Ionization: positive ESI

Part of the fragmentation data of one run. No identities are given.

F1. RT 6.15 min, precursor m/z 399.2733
```
- pico 142.0899 intens. 34
- pico 250.0792 intens. 42
- pico 283.2686 intens. 60
- pico 352.3335 intens. 48
- pico 366.9978 intens. 43
- pico 370.8503 intens. 40
- pico 378.0031 intens. 38
- pico 397.2915 intens. 47
- pico 397.3421 intens. 119
- pico 399.2723 intens. 1000
```

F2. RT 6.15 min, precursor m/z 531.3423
```
- pico 91.0512 intens. 530
- pico 124.0792 intens. 471
- pico 177.1110 intens. 706
- pico 179.1426 intens. 441
- pico 192.9946 intens. 471
- pico 221.1497 intens. 632
- pico 495.2493 intens. 515
- pico 511.3728 intens. 500
- pico 528.9905 intens. 485
- pico 529.3787 intens. 1000
```

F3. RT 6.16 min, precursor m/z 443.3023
```
- pico 133.0996 intens. 49
- pico 183.0259 intens. 57
- pico 210.9892 intens. 50
- pico 255.0264 intens. 45
- pico 315.1152 intens. 61
- pico 402.1990 intens. 49
- pico 426.3334 intens. 55
- pico 441.3200 intens. 120
- pico 441.7704 intens. 55
- pico 443.2979 intens. 1000
```

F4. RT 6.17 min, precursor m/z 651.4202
```
- pico 87.0425 intens. 200
- pico 125.0594 intens. 177
- pico 177.1135 intens. 189
- pico 200.0142 intens. 183
- pico 575.3918 intens. 194
- pico 576.2753 intens. 223
- pico 595.6033 intens. 189
- pico 648.3998 intens. 189
- pico 648.9124 intens. 303
- pico 649.4540 intens. 1000
```

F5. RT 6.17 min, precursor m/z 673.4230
```
- pico 87.0423 intens. 47
- pico 119.0476 intens. 50
- pico 221.1379 intens. 57
- pico 247.2189 intens. 54
- pico 387.0997 intens. 48
- pico 452.9716 intens. 47
- pico 512.2602 intens. 51
- pico 643.5252 intens. 50
- pico 670.9513 intens. 67
- pico 673.4244 intens. 1000
```

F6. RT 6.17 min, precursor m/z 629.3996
```
- pico 89.0600 intens. 273
- pico 192.0420 intens. 103
- pico 199.1948 intens. 97
- pico 423.8108 intens. 94
- pico 591.9787 intens. 94
- pico 597.5580 intens. 100
- pico 618.9155 intens. 119
- pico 626.9054 intens. 226
- pico 627.4228 intens. 135
- pico 629.3978 intens. 1000
```

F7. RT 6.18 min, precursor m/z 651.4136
```
- pico 83.0839 intens. 61
- pico 99.1154 intens. 55
- pico 133.0851 intens. 163
- pico 176.0756 intens. 78
- pico 301.0133 intens. 83
- pico 344.7806 intens. 70
- pico 648.3961 intens. 79
- pico 648.9363 intens. 179
- pico 649.4474 intens. 246
- pico 651.4116 intens. 1000
```

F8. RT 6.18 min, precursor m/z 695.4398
```
- pico 210.1124 intens. 50
- pico 225.1238 intens. 44
- pico 254.1457 intens. 74
- pico 276.1653 intens. 44
- pico 671.0398 intens. 49
- pico 684.9482 intens. 78
- pico 692.4232 intens. 109
- pico 692.9367 intens. 112
- pico 693.4706 intens. 319
- pico 695.4373 intens. 1000
```

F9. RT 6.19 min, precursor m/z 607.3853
```
- pico 80.0567 intens. 39
- pico 117.0790 intens. 46
- pico 133.0865 intens. 91
- pico 186.1154 intens. 39
- pico 265.1573 intens. 66
- pico 604.3704 intens. 105
- pico 604.9081 intens. 104
- pico 605.4150 intens. 308
- pico 605.4885 intens. 44
- pico 607.3859 intens. 1000
```

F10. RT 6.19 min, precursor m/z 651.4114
```
- pico 80.0568 intens. 37
- pico 133.0862 intens. 97
- pico 177.1105 intens. 55
- pico 212.1392 intens. 45
- pico 397.1909 intens. 53
- pico 619.4031 intens. 44
- pico 640.4313 intens. 38
- pico 648.9257 intens. 69
- pico 649.4490 intens. 151
- pico 651.4104 intens. 1000
```

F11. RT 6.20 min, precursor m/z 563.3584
```
- pico 133.0840 intens. 66
- pico 177.1110 intens. 68
- pico 221.1391 intens. 66
- pico 544.9999 intens. 62
- pico 560.0159 intens. 91
- pico 560.8763 intens. 73
- pico 561.0059 intens. 66
- pico 561.3640 intens. 73
- pico 561.3976 intens. 158
- pico 563.3593 intens. 1000
```

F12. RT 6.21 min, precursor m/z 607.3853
```
- pico 89.0574 intens. 51
- pico 133.0872 intens. 53
- pico 221.1472 intens. 35
- pico 596.3913 intens. 57
- pico 596.8987 intens. 52
- pico 604.0359 intens. 49
- pico 604.9016 intens. 40
- pico 605.4108 intens. 120
- pico 605.8776 intens. 40
- pico 607.3842 intens. 1000
```

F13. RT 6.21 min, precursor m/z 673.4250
```
- pico 117.0912 intens. 50
- pico 221.1391 intens. 95
- pico 232.1297 intens. 85
- pico 271.2576 intens. 58
- pico 498.7593 intens. 42
- pico 635.3811 intens. 44
- pico 670.4167 intens. 50
- pico 670.9414 intens. 153
- pico 671.4465 intens. 137
- pico 673.4253 intens. 1000
```

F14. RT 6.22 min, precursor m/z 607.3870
```
- pico 133.0892 intens. 52
- pico 177.1134 intens. 66
- pico 199.1249 intens. 41
- pico 221.1370 intens. 41
- pico 276.1523 intens. 42
- pico 604.3723 intens. 39
- pico 604.9089 intens. 41
- pico 605.3755 intens. 61
- pico 605.4178 intens. 131
- pico 607.3849 intens. 1000
```

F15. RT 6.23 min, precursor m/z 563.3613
```
- pico 85.1006 intens. 35
- pico 133.0847 intens. 85
- pico 189.0432 intens. 42
- pico 221.1377 intens. 69
- pico 246.9681 intens. 41
- pico 326.1378 intens. 37
- pico 386.3402 intens. 38
- pico 561.4001 intens. 66
- pico 561.8574 intens. 36
- pico 563.3569 intens. 1000
```

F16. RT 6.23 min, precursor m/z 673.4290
```
- pico 97.1027 intens. 37
- pico 133.0878 intens. 55
- pico 177.1120 intens. 69
- pico 199.1259 intens. 37
- pico 243.1490 intens. 48
- pico 347.2299 intens. 37
- pico 508.3481 intens. 36
- pico 670.9280 intens. 88
- pico 671.4438 intens. 267
- pico 673.4266 intens. 1000
```

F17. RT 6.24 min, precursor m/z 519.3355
```
- pico 87.0391 intens. 38
- pico 89.0578 intens. 102
- pico 99.1197 intens. 52
- pico 133.0831 intens. 96
- pico 365.3124 intens. 65
- pico 516.3406 intens. 53
- pico 516.6510 intens. 52
- pico 516.8315 intens. 79
- pico 517.3700 intens. 201
- pico 519.3310 intens. 1000
```

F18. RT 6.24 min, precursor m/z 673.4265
```
- pico 85.1030 intens. 43
- pico 117.0907 intens. 34
- pico 133.0864 intens. 55
- pico 155.1012 intens. 36
- pico 177.1135 intens. 63
- pico 221.1366 intens. 44
- pico 670.9542 intens. 56
- pico 671.4271 intens. 43
- pico 671.4504 intens. 45
- pico 673.4240 intens. 1000
```

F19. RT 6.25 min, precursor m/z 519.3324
```
- pico 99.1130 intens. 73
- pico 133.0870 intens. 50
- pico 144.0745 intens. 46
- pico 177.1100 intens. 114
- pico 178.1157 intens. 52
- pico 210.1124 intens. 46
- pico 516.8430 intens. 94
- pico 517.3229 intens. 67
- pico 517.3701 intens. 267
- pico 519.3314 intens. 1000
```

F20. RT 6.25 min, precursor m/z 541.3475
```
- pico 87.0441 intens. 47
- pico 89.0559 intens. 45
- pico 133.0970 intens. 40
- pico 155.1024 intens. 30
- pico 177.1147 intens. 63
- pico 221.1377 intens. 61
- pico 283.1818 intens. 32
- pico 538.8322 intens. 45
- pico 538.8689 intens. 44
- pico 541.3441 intens. 1000
```

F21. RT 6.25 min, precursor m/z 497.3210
```
- pico 90.0647 intens. 64
- pico 133.0885 intens. 58
- pico 177.1135 intens. 74
- pico 207.0499 intens. 58
- pico 265.1636 intens. 49
- pico 282.2776 intens. 48
- pico 343.3317 intens. 77
- pico 494.3099 intens. 72
- pico 495.3282 intens. 66
- pico 497.3186 intens. 1000
```

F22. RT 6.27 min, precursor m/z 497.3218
```
- pico 85.0999 intens. 48
- pico 89.0602 intens. 55
- pico 133.0840 intens. 31
- pico 155.0978 intens. 34
- pico 177.1128 intens. 84
- pico 282.2818 intens. 30
- pico 494.3071 intens. 48
- pico 494.8174 intens. 47
- pico 495.3210 intens. 60
- pico 497.3170 intens. 1000
```

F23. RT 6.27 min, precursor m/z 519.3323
```
- pico 89.0583 intens. 99
- pico 100.1190 intens. 42
- pico 131.0675 intens. 39
- pico 133.0802 intens. 93
- pico 487.3340 intens. 43
- pico 508.3382 intens. 50
- pico 516.3307 intens. 55
- pico 516.8337 intens. 55
- pico 517.3677 intens. 55
- pico 519.3324 intens. 1000
```

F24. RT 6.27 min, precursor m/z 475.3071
```
- pico 155.0979 intens. 52
- pico 177.1124 intens. 93
- pico 210.1158 intens. 36
- pico 269.9370 intens. 36
- pico 331.2210 intens. 34
- pico 444.3150 intens. 35
- pico 472.2607 intens. 36
- pico 472.2932 intens. 83
- pico 473.3452 intens. 87
- pico 475.3046 intens. 1000
```

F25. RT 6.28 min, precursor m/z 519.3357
```
- pico 85.0997 intens. 38
- pico 89.0585 intens. 87
- pico 155.0972 intens. 59
- pico 177.1105 intens. 42
- pico 199.1282 intens. 52
- pico 508.8426 intens. 36
- pico 516.3305 intens. 66
- pico 516.8363 intens. 45
- pico 517.3641 intens. 63
- pico 519.3328 intens. 1000
```

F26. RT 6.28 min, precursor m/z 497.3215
```
- pico 85.1001 intens. 51
- pico 89.0615 intens. 45
- pico 133.0870 intens. 133
- pico 177.1104 intens. 47
- pico 248.8854 intens. 44
- pico 279.2168 intens. 35
- pico 321.0534 intens. 36
- pico 459.2789 intens. 35
- pico 494.3120 intens. 82
- pico 497.3197 intens. 1000
```

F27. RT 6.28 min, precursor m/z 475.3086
```
- pico 85.0998 intens. 95
- pico 89.0595 intens. 192
- pico 133.0838 intens. 43
- pico 177.1098 intens. 61
- pico 324.1726 intens. 43
- pico 437.7425 intens. 48
- pico 472.3053 intens. 123
- pico 472.7977 intens. 138
- pico 473.3439 intens. 163
- pico 475.3070 intens. 1000
```

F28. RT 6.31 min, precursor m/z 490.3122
```
- pico 133.0852 intens. 223
- pico 177.1118 intens. 99
- pico 199.1171 intens. 84
- pico 243.1605 intens. 79
- pico 380.2231 intens. 59
- pico 487.3090 intens. 150
- pico 487.3658 intens. 206
- pico 487.8119 intens. 63
- pico 488.3678 intens. 337
- pico 490.3123 intens. 1000
```

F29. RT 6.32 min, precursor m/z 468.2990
```
- pico 89.0611 intens. 69
- pico 155.0986 intens. 36
- pico 166.0907 intens. 28
- pico 177.1102 intens. 42
- pico 199.1231 intens. 28
- pico 210.1142 intens. 42
- pico 465.3010 intens. 74
- pico 465.4118 intens. 44
- pico 465.7962 intens. 83
- pico 468.2979 intens. 1000
```

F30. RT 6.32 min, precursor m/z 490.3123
```
- pico 89.0574 intens. 118
- pico 133.0860 intens. 131
- pico 134.0895 intens. 79
- pico 166.0923 intens. 129
- pico 210.1113 intens. 89
- pico 254.1447 intens. 81
- pico 487.3564 intens. 311
- pico 487.8049 intens. 122
- pico 488.3688 intens. 282
- pico 490.3117 intens. 1000
```
